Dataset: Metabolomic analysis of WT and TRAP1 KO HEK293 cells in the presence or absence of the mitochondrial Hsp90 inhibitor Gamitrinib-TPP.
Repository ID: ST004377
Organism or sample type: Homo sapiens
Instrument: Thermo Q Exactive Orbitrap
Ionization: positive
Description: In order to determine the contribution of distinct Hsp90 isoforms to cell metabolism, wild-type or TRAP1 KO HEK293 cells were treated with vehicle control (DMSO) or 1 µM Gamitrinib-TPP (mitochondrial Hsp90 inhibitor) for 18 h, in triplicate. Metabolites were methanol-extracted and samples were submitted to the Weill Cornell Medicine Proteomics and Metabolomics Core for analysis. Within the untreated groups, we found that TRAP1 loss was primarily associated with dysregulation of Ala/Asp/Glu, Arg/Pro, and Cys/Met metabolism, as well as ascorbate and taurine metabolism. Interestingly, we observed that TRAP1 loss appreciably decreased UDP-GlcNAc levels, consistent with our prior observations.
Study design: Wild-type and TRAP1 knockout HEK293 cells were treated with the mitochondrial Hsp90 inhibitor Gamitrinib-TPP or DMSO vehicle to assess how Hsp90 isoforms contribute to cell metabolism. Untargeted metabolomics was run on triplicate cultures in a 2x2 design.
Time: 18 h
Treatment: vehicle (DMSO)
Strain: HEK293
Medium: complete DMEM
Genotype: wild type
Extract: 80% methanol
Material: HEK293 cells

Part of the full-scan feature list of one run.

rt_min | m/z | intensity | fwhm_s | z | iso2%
11.95 | 255.059 | 4.2e5 | 11 | 1 | -
11.95 | 199.044 | 2.9e5 | 12 | - | -
12.02 | 310.113 | 3.6e6 | 14 | 1 | 2
12.02 | 212.053 | 2.6e6 | 11 | 1 | 1
12.02 | 470.144 | 1.3e6 | 12 | - | -
12.02 | 118.086 | 1.2e6 | 433 | - | -
12.02 | 105.042 | 9.1e5 | 23 | 1 | -
12.02 | 234.077 | 7.8e5 | 16 | 1 | 5
12.02 | 104.071 | 7.7e5 | 37 | 1 | -
12.02 | 271.104 | 3.3e5 | 15 | 1 | -
12.02 | 285.069 | 3.0e5 | 12 | 1 | -
12.04 | 292.103 | 5.4e5 | 14 | 1 | -
12.04 | 332.095 | 5.4e5 | 14 | 1 | -
12.04 | 204.087 | 3.3e5 | 14 | 1 | -
12.04 | 492.126 | 2.8e5 | 14 | - | -
12.06 | 203.053 | 7.6e5 | 14 | 1 | -
12.06 | 244.079 | 5.4e5 | 14 | 1 | -
12.12 | 169.058 | 3.4e5 | 11 | 1 | -
12.23 | 173.021 | 3.2e5 | 15 | - | -
12.25 | 104.071 | 7.5e5 | 10 | - | -
12.25 | 220.019 | 6.0e5 | 8 | 1 | -
12.27 | 198.037 | 8.6e5 | 10 | 1 | -
12.27 | 242.077 | 4.7e5 | 14 | 1 | -
12.27 | 276.119 | 4.3e5 | 13 | 1 | -
12.29 | 245.057 | 1.0e6 | 9 | 1 | 4
12.35 | 492.126 | 6.3e5 | 11 | 1 | 4
12.37 | 223.075 | 9.9e6 | 16 | 1 | 5
12.37 | 234.025 | 1.7e6 | 21 | - | -
12.37 | 445.061 | 8.9e5 | 18 | - | -
12.39 | 434.110 | 7.9e5 | 13 | 1 | 4
12.39 | 134.027 | 2.9e5 | 15 | - | -
12.43 | 470.144 | 4.3e6 | 12 | 1 | 4
12.45 | 212.043 | 7.5e7 | 15 | 1 | 1
12.45 | 423.079 | 5.3e6 | 12 | 1 | 3
12.45 | 132.077 | 3.6e6 | 15 | 1 | 1
12.45 | 262.050 | 2.0e6 | 16 | 1 | 4
12.45 | 634.114 | 1.3e6 | 11 | 1 | 4
12.45 | 213.040 | 8.1e5 | 13 | 1 | -
12.45 | 216.014 | 6.2e5 | 21 | 1 | -
12.45 | 395.109 | 5.2e5 | 12 | 1 | -
